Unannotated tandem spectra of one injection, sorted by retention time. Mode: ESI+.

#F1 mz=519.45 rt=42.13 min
abundant [above 50% of base peak]: 406.358, 407.294
less abundant [10-50%]: 364.338, 365.325, 405.343, 501.391, 504.476
low abundance [below 10%]: 363.416, 408.190, 413.399, 447.442, 463.322, 473.454, 483.513, 502.359

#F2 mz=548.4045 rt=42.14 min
abundant [above 50% of base peak]: 376.392
less abundant [10-50%]: 210.184, 394.402, 474.368, 530.394, 548.406
low abundance [below 10%]: 155.010, 211.188, 227.211

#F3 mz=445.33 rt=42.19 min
abundant [above 50% of base peak]: 132.138
less abundant [10-50%]: 149.023, 314.340
low abundance [below 10%]: 149.059, 193.085, 377.314, 427.355

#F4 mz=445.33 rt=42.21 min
abundant [above 50% of base peak]: 132.114, 139.086, 307.218, 314.335, 427.355
less abundant [10-50%]: 85.114, 141.084, 287.134, 289.119, 305.191, 389.311, 429.274
low abundance [below 10%]: 97.126, 99.101, 149.091, 167.002, 189.158, 193.130, 314.970, 333.283, 377.397, 417.348

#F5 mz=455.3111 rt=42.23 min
abundant [above 50% of base peak]: 399.253, 437.463
less abundant [10-50%]: 216.260, 217.177, 245.158, 315.266, 329.237, 395.208, 413.430, 423.521, 436.744, 438.433
low abundance [below 10%]: 259.255, 287.259, 323.264

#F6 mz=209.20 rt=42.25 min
abundant [above 50% of base peak]: 149.048, 167.063, 191.073

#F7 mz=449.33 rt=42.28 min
abundant [above 50% of base peak]: 431.405
less abundant [10-50%]: 123.084, 309.273, 393.442, 413.509
low abundance [below 10%]: 137.155, 142.148, 153.161, 165.034, 281.301, 289.128, 290.127, 291.214, 307.323, 308.224, 337.007, 349.147, 351.429, 365.441, 375.326, 389.424, 432.376

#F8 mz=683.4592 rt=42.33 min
abundant [above 50% of base peak]: 370.429, 665.665, 666.335
less abundant [10-50%]: 264.238, 265.320, 314.360, 502.594, 503.569, 521.500, 638.497, 664.956
low abundance [below 10%]: 421.306, 428.927, 493.596, 504.557, 553.229, 559.608, 571.623, 609.596, 623.331, 624.610, 627.526

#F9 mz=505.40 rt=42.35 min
abundant [above 50% of base peak]: 487.482
less abundant [10-50%]: 449.349, 469.512
low abundance [below 10%]: 151.107, 193.241, 207.200, 223.284, 363.290, 377.391, 389.345, 393.220, 403.446, 407.172, 431.400, 445.436, 447.409, 448.292, 459.336, 461.376, 488.507, 496.986, 499.244

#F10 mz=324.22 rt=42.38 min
abundant [above 50% of base peak]: 95.085, 99.092, 100.035, 109.100, 185.094, 296.325, 309.866

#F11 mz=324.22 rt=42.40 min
abundant [above 50% of base peak]: 279.097
less abundant [10-50%]: 306.260
low abundance [below 10%]: 307.153

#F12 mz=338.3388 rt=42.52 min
abundant [above 50% of base peak]: 338.343
less abundant [10-50%]: 303.255
low abundance [below 10%]: 95.132, 123.152, 125.129, 135.162, 142.121, 149.036, 163.141, 170.168, 184.237, 198.232, 212.194, 223.192, 226.172, 254.261, 264.223, 279.261, 296.286, 320.349

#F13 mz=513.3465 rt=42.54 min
abundant [above 50% of base peak]: 457.284
less abundant [10-50%]: 401.222, 513.346

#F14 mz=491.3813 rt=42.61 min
abundant [above 50% of base peak]: 473.382
less abundant [10-50%]: 433.462, 446.356
low abundance [below 10%]: 109.137, 123.025, 137.180, 193.158, 307.358, 379.389, 389.334, 401.451, 417.373, 431.348, 435.283, 445.194, 455.445, 463.500, 474.420

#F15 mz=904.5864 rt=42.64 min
abundant [above 50% of base peak]: 645.662, 886.869, 887.689
less abundant [10-50%]: 287.018, 305.229, 502.606, 544.209, 575.332, 602.537, 603.583, 620.292, 635.052, 644.587, 719.631, 813.675, 817.784, 818.757, 841.757, 844.930, 846.715, 862.566, 888.618

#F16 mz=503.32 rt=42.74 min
abundant [above 50% of base peak]: 391.201, 447.263
less abundant [10-50%]: 363.170, 503.325
low abundance [below 10%]: 307.108, 335.139, 364.325, 419.233

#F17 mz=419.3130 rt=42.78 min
abundant [above 50% of base peak]: 127.098, 149.040, 275.159, 401.398
less abundant [10-50%]: 85.111, 141.185, 261.064, 289.100, 293.263, 363.234
low abundance [below 10%]: 113.121, 123.097, 233.223, 247.167, 279.184, 303.221, 321.268, 361.350, 402.252

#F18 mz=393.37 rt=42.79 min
abundant [above 50% of base peak]: 393.370
less abundant [10-50%]: 95.085, 97.101, 109.101, 111.116, 113.059, 123.116, 137.132, 151.147, 155.106, 165.127, 165.163, 179.179, 183.137, 375.360
low abundance [below 10%]: 125.132, 141.091, 197.153, 225.183, 249.221, 291.268, 357.350

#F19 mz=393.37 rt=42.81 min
abundant [above 50% of base peak]: 375.344
less abundant [10-50%]: 281.272, 309.248, 337.229, 357.345, 376.266
low abundance [below 10%]: 109.143, 123.126, 137.126, 151.193, 183.129, 193.216, 221.264, 225.152, 239.183, 249.193, 253.145, 267.260, 291.323, 295.322, 323.328, 347.423

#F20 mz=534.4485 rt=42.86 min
abundant [above 50% of base peak]: 516.509, 517.424
less abundant [10-50%]: 474.474, 476.551, 478.356, 489.451, 498.824, 499.657
low abundance [below 10%]: 123.148, 171.184, 305.230, 312.319, 384.984, 432.366, 453.482, 461.418, 471.407, 475.493, 479.414, 487.991, 488.654, 518.372

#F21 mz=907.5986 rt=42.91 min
abundant [above 50% of base peak]: 227.178, 255.223
less abundant [10-50%]: 283.063, 649.588, 891.582
low abundance [below 10%]: 287.083, 627.666, 648.584

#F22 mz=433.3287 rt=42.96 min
abundant [above 50% of base peak]: 127.110, 141.130, 275.099, 289.083
less abundant [10-50%]: 85.111, 99.121, 148.993, 293.169, 307.145
low abundance [below 10%]: 195.068, 415.476

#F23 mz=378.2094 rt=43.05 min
abundant [above 50% of base peak]: 95.085, 97.064, 123.116, 173.985, 263.212, 287.971, 294.314, 350.375
less abundant [10-50%]: 104.901

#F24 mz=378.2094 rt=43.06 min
abundant [above 50% of base peak]: 360.391
less abundant [10-50%]: 97.136, 98.994, 101.098, 109.109, 111.152, 113.137, 141.086, 157.138, 179.159, 248.185, 263.284, 266.319, 288.181, 315.320, 333.130, 343.196, 348.361, 361.298
low abundance [below 10%]: 85.115, 137.039, 155.164

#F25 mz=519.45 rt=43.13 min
abundant [above 50% of base peak]: 406.358, 407.357
less abundant [10-50%]: 365.413, 405.398, 504.467
low abundance [below 10%]: 151.086, 364.413, 446.442, 447.404, 483.526, 502.520

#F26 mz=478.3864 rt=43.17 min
abundant [above 50% of base peak]: 433.303
less abundant [10-50%]: 460.487
low abundance [below 10%]: 461.385

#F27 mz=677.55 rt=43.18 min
abundant [above 50% of base peak]: 184.073
less abundant [10-50%]: 185.076, 186.077

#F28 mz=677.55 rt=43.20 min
abundant [above 50% of base peak]: 184.082
less abundant [10-50%]: 185.040, 186.036, 659.572
low abundance [below 10%]: 621.452

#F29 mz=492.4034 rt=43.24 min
abundant [above 50% of base peak]: 448.348
less abundant [10-50%]: 447.270, 475.474
low abundance [below 10%]: 437.251, 476.435

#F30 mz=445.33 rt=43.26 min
abundant [above 50% of base peak]: 132.138
less abundant [10-50%]: 149.023, 314.340, 389.220
low abundance [below 10%]: 97.101, 139.147, 149.059, 193.085

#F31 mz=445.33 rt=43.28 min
abundant [above 50% of base peak]: 132.147, 139.136, 141.097, 289.123, 307.154, 314.339, 427.326
less abundant [10-50%]: 99.086, 149.042, 287.063, 305.218, 389.307, 428.513, 429.147
low abundance [below 10%]: 83.096, 189.171, 193.160, 207.191, 288.079, 333.350, 385.423

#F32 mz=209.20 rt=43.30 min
abundant [above 50% of base peak]: 148.996, 191.086
less abundant [10-50%]: 167.008
low abundance [below 10%]: 139.184, 151.101, 153.171, 182.235

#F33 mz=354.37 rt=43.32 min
abundant [above 50% of base peak]: 284.285
less abundant [10-50%]: 295.238, 312.374
low abundance [below 10%]: 267.004, 286.318, 298.198, 322.320, 337.395

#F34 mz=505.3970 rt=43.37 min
abundant [above 50% of base peak]: 487.466
less abundant [10-50%]: 449.425, 469.516, 488.411
low abundance [below 10%]: 167.106, 177.211, 193.138, 319.388, 349.428, 407.402, 431.524, 435.473, 445.499, 448.492, 450.241, 464.365, 477.254, 496.704

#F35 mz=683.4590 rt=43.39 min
abundant [above 50% of base peak]: 666.201
less abundant [10-50%]: 370.392
low abundance [below 10%]: 309.296, 429.143, 528.875, 552.713, 571.616, 585.668, 609.452, 623.434, 625.659, 626.402, 665.027

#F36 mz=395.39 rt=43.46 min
abundant [above 50% of base peak]: 377.345
less abundant [10-50%]: 97.111, 109.089, 123.114, 149.118, 191.144, 339.277, 359.325, 378.398
low abundance [below 10%]: 95.095, 111.091, 125.098, 127.114, 137.067, 151.139, 163.132, 165.149, 177.202, 193.238, 233.201, 319.342, 354.409

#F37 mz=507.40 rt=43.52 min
abundant [above 50% of base peak]: 489.490
less abundant [10-50%]: 471.452
low abundance [below 10%]: 461.527, 490.506

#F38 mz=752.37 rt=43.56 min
abundant [above 50% of base peak]: 184.000
less abundant [10-50%]: 364.242, 392.398, 611.600, 735.506
low abundance [below 10%]: 297.304, 298.373, 390.457, 479.429, 496.571, 497.431, 498.394, 501.374, 654.807, 665.513, 673.626, 692.075, 693.713, 694.659, 696.528, 717.620, 734.517

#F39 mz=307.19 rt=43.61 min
abundant [above 50% of base peak]: 149.046, 167.044
less abundant [10-50%]: 141.140, 289.211
low abundance [below 10%]: 251.183

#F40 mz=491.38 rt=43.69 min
abundant [above 50% of base peak]: 473.488
low abundance [below 10%]: 151.083, 379.247, 417.429, 431.453, 433.508, 435.678, 445.508, 446.522, 455.434, 474.474

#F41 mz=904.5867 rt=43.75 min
abundant [above 50% of base peak]: 576.567, 607.406, 645.537, 817.566, 886.699, 887.853
less abundant [10-50%]: 583.659, 593.082, 593.971, 611.770, 627.817, 644.672, 652.502, 662.793, 666.600, 687.564, 700.569, 719.905, 768.608, 818.726, 845.468, 873.699

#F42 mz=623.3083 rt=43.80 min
abundant [above 50% of base peak]: 455.196, 511.258
less abundant [10-50%]: 399.134
low abundance [below 10%]: 95.085, 109.101, 227.200, 228.203, 322.012, 343.071, 567.318

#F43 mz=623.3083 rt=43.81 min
abundant [above 50% of base peak]: 567.378, 606.205
less abundant [10-50%]: 267.270, 322.033, 511.397
low abundance [below 10%]: 604.758

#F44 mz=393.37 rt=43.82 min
abundant [above 50% of base peak]: 137.132, 183.137, 393.371
less abundant [10-50%]: 95.085, 97.100, 109.101, 111.116, 113.059, 123.116, 141.090, 151.147, 165.127, 165.163, 179.142, 179.179, 197.153, 207.174, 221.189, 225.184, 291.267, 357.350, 375.360

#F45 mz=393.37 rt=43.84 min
abundant [above 50% of base peak]: 375.413
less abundant [10-50%]: 239.221, 267.256, 281.214, 295.281, 309.305, 376.398
low abundance [below 10%]: 123.105, 151.096, 183.097, 193.218, 207.155, 211.209, 221.207, 225.185, 249.263, 253.228, 291.266, 323.296, 337.325, 347.371, 357.418

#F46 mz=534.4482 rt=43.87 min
abundant [above 50% of base peak]: 516.491
less abundant [10-50%]: 447.216, 474.488, 478.378, 489.258, 499.393, 517.395
low abundance [below 10%]: 122.977, 280.270, 293.218, 307.271, 308.356, 324.309, 404.322, 433.401, 464.660, 477.449, 479.388, 498.599, 500.587, 502.814, 525.289

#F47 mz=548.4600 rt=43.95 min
abundant [above 50% of base peak]: 493.292, 530.449
less abundant [10-50%]: 394.462, 513.378, 531.422
low abundance [below 10%]: 265.103, 270.297, 395.487, 458.660, 488.379, 490.453, 494.408, 502.524, 503.365, 504.409, 505.274, 512.576

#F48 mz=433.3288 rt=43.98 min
abundant [above 50% of base peak]: 127.103, 141.111, 275.107, 289.176
less abundant [10-50%]: 99.130, 149.030, 293.156, 307.158, 415.344
low abundance [below 10%]: 195.194, 288.348

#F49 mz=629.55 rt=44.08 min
abundant [above 50% of base peak]: 341.287
less abundant [10-50%]: 314.363
low abundance [below 10%]: 271.209, 316.350, 342.372, 343.405, 345.273, 517.462, 611.486, 612.495

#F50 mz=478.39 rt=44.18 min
abundant [above 50% of base peak]: 433.341
less abundant [10-50%]: 460.416
low abundance [below 10%]: 308.332, 432.513, 461.331, 462.493

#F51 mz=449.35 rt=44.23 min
abundant [above 50% of base peak]: 141.124, 142.133, 290.165, 291.147, 308.189, 309.206
less abundant [10-50%]: 99.104, 100.107, 289.143, 307.185, 431.439
low abundance [below 10%]: 123.158, 125.151, 149.100, 150.000, 151.199, 391.348, 393.293, 413.487

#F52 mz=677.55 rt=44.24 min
abundant [above 50% of base peak]: 184.073
less abundant [10-50%]: 185.076, 186.077

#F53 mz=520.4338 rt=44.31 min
abundant [above 50% of base peak]: 502.506
less abundant [10-50%]: 503.473
low abundance [below 10%]: 123.167, 151.173, 195.169, 264.259, 308.141, 322.308, 443.399, 447.458, 460.475, 463.550, 464.380, 474.534, 475.491, 484.558, 485.441

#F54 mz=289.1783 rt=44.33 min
abundant [above 50% of base peak]: 191.217, 271.143
less abundant [10-50%]: 107.102, 111.108, 123.964, 151.107, 175.165, 177.209, 185.096, 201.194, 213.099, 219.237, 227.146, 229.249, 233.144, 243.221, 247.269, 272.106, 273.148
low abundance [below 10%]: 123.000, 135.040, 204.134

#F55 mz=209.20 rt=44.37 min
abundant [above 50% of base peak]: 149.025, 167.080, 191.041

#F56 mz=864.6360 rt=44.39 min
abundant [above 50% of base peak]: 227.182, 255.226
less abundant [10-50%]: 679.565, 847.621
low abundance [below 10%]: 283.275, 509.295, 515.430, 846.511

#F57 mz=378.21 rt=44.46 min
abundant [above 50% of base peak]: 109.100, 113.073, 123.117, 124.145, 138.852, 158.189, 167.142, 216.190, 260.137, 263.936, 297.846

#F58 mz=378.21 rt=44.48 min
abundant [above 50% of base peak]: 360.333, 361.302
less abundant [10-50%]: 99.127, 115.137, 137.081, 151.163, 231.148, 248.234, 276.300, 294.209, 318.247, 343.391, 363.172
low abundance [below 10%]: 98.134, 138.083, 191.188, 213.167, 223.192, 266.189, 289.342, 336.327, 369.854

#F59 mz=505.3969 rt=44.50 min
abundant [above 50% of base peak]: 487.550
less abundant [10-50%]: 449.388, 470.444, 488.665
low abundance [below 10%]: 133.103, 173.144, 227.191, 268.227, 320.264, 367.445, 389.440, 422.426, 441.398, 442.287, 445.378, 447.514, 469.767

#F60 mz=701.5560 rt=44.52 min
abundant [above 50% of base peak]: 184.052
less abundant [10-50%]: 642.463, 683.585

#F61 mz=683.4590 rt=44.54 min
abundant [above 50% of base peak]: 370.421, 665.714
less abundant [10-50%]: 184.056, 284.736, 311.304, 314.276, 355.135, 429.181, 469.272, 552.615, 560.567, 563.797, 567.776, 571.447, 592.287, 623.464, 624.496, 625.349, 627.324, 638.517, 666.495, 674.511

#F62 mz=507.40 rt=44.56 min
abundant [above 50% of base peak]: 489.476
less abundant [10-50%]: 490.471
low abundance [below 10%]: 309.246, 329.355, 409.361, 447.458, 448.438, 451.426, 461.521, 471.492

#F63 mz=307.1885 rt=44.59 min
abundant [above 50% of base peak]: 149.023
less abundant [10-50%]: 85.109, 99.118, 141.129, 167.062, 289.262
low abundance [below 10%]: 57.086, 251.094

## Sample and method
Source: Homo sapiens
Mass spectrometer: LTQ Orbitrap Velos
Method: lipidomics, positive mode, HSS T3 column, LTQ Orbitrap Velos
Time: 0 h
Treatment: icMERS-CoV infection
Extract: MPLEx chloroform phase (lipids)
Material: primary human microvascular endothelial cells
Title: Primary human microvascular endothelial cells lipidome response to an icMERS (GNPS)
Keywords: omics, lipidomics, MERS-CoV
